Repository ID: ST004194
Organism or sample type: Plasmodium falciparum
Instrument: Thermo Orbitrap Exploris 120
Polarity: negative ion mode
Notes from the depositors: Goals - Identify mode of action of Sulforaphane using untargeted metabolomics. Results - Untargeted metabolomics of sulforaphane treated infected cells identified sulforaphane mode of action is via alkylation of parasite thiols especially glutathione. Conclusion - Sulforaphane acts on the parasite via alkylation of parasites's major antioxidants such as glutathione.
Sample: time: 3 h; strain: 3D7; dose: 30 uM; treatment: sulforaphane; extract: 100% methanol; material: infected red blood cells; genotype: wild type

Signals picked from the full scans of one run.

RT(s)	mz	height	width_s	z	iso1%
203	468.246	5.5e5	4	-	-
203	407.280	5.4e5	4	-	-
203	413.241	4.0e5	3	-	-
203	189.113	4.0e5	5	-	-
203	408.225	3.5e5	4	-	-
203	349.202	3.4e5	5	-	-
203	525.235	3.3e5	4	-	-
203	254.103	3.2e5	5	-	-
203	70.481	3.1e5	4	-	-
203	214.145	3.0e5	5	-	-
203	674.316	2.8e5	3	-	-
203	423.225	2.8e5	4	-	-
203	464.302	2.8e5	4	-	-
203	211.097	2.6e5	5	-	-
203	199.098	2.5e5	5	-	-
203	261.134	2.5e5	4	-	-
203	187.098	2.5e5	6	-	-
203	287.150	2.4e5	4	-	-
203	215.092	2.3e5	7	-	-
203	183.103	2.2e5	4	-	-
203	229.156	2.1e5	4	-	-
203	547.317	2.1e5	7	-	-
203	241.108	2.0e5	4	-	-
203	271.119	2.0e5	5	-	-
203	173.118	2.0e5	5	-	-
203	639.344	1.9e5	6	-	-
203	301.166	1.9e5	6	-	-
203	171.066	1.9e5	9	-	-
203	201.113	1.9e5	6	-	-
203	134.061	1.7e5	5	-	-
203	217.108	1.7e5	4	-	-
203	257.103	1.7e5	5	-	-
203	243.124	1.7e5	5	-	-
203	213.113	1.6e5	6	-	-
203	239.092	1.6e5	5	-	-
203	159.066	1.5e5	5	-	-
203	99.009	1.5e5	6	-	-
203	203.129	1.5e5	8	-	-
203	157.087	1.3e5	11	-	-
203	255.124	1.3e5	5	-	-
203	301.129	1.2e5	5	-	-
203	257.139	1.1e5	11	-	-
203	245.139	1.1e5	5	-	-
203	271.166	1.1e5	7	-	-
203	143.071	1.0e5	50	-	-
203	157.051	9.5e4	51	-	-
203	197.082	9.4e4	7	-	-
203	289.166	8.2e4	5	-	-
203	110.025	7.6e4	9	-	-
203	197.118	7.4e4	15	-	-
204	454.231	6.0e5	4	-	-
204	370.235	4.7e5	4	-	-
204	391.209	4.2e5	4	-	-
204	426.236	3.6e5	3	-	-
204	688.331	3.6e5	3	-	-
204	273.134	3.3e5	4	-	-
204	241.145	3.3e5	5	-	-
204	243.160	3.3e5	5	-	-
204	229.144	2.9e5	5	-	-
204	438.236	2.9e5	5	-	-
204	564.315	2.7e5	4	-	-
204	227.092	2.7e5	5	-	-
204	259.119	2.7e5	4	-	-
204	418.165	2.7e5	3	-	-
204	547.733	2.6e5	4	-	-
204	625.321	2.5e5	4	-	-
204	226.108	2.1e5	5	-	-
204	431.251	2.1e5	4	-	-
204	591.344	2.0e5	6	-	-
204	227.129	2.0e5	5	-	-
204	365.197	1.9e5	9	-	-
204	180.067	1.7e5	4	-	-
204	169.087	1.5e5	8	-	-
204	285.134	1.5e5	6	-	-
204	315.145	1.4e5	8	-	-
204	213.077	1.4e5	8	-	-
204	215.129	1.3e5	9	-	-
204	229.108	1.2e5	5	-	-
204	245.103	1.2e5	5	-	-
204	440.251	1.2e5	4	-	-
204	417.199	1.1e5	7	-	-
204	243.087	9.8e4	16	-	-
204	196.061	9.7e4	17	-	-
204	210.077	8.9e4	13	-	-
204	192.067	8.2e4	38	-	-
204	125.899	8.2e4	90	-	-
205	201.077	1.3e5	7	-	-
205	170.082	1.3e5	33	-	-
205	85.029	1.1e5	40	-	-
205	257.151	1.1e5	9	-	-
206	695.508	2.9e5	11	1	44
206	143.916	2.2e5	10	-	-
206	116.928	1.5e5	17	-	-
206	873.607	8.8e4	67	-	-
207	226.158	7.5e4	17	-	-
207	119.035	6.7e4	75	-	-
207	173.082	6.6e4	48	-	-
208	306.076	2.4e5	43	-	-
208	74.025	9.7e4	124	-	-
208	820.622	7.0e4	12	-	-
